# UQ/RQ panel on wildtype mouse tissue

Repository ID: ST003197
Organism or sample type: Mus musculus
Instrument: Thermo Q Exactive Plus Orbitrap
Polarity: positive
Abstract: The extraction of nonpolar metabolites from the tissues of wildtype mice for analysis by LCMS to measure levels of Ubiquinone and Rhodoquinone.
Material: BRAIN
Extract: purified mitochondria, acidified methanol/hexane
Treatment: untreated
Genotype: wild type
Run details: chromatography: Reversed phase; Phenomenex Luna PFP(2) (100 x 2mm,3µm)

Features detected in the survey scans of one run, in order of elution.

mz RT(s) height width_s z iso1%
901.728 365 8.6e4 9 - -
818.731 365 6.3e4 7 1 58
902.718 365 6.3e4 7 1 43
917.679 365 5.0e4 7 1 59
876.690 365 4.2e4 5 - -
849.694 365 3.9e4 6 - -
850.678 365 3.8e4 7 - -
823.678 365 3.1e4 10 1 59
702.533 365 3.0e4 116 - -
874.785 366 2.5e4 13 - -
689.523 366 2.3e4 38 - -
605.617 366 2.3e4 12 - -
790.587 366 2.5e4 20 - -
985.276 366 2.4e4 33 - -
798.663 366 2.3e4 6 - -
610.613 367 8.6e4 28 - -
604.605 367 5.1e4 14 - -
880.607 367 2.3e4 9 - -
865.634 367 2.2e4 6 - -
792.718 368 3.2e4 9 1 65
750.520 368 2.3e4 46 - -
650.686 369 3.5e4 5 - -
713.444 369 3.4e4 68 1 39
858.674 369 2.5e4 7 - -
766.693 369 2.5e4 7 1 57
666.466 369 2.5e4 49 - -
760.458 369 2.3e4 8 1 64
779.150 369 2.2e4 6 1 73
891.658 370 3.7e4 12 1 80
840.567 370 2.5e4 39 - -
774.585 370 2.5e4 30 - -
604.613 370 4.0e4 9 - -
902.698 370 2.9e4 6 - -
806.582 370 2.2e4 41 - -
794.608 371 3.4e4 23 - -
818.461 371 2.7e4 33 - -
819.597 371 2.4e4 2 - -
926.785 371 2.4e4 8 - -
840.542 373 2.4e4 4 - -
948.822 373 7.0e4 7 1 67
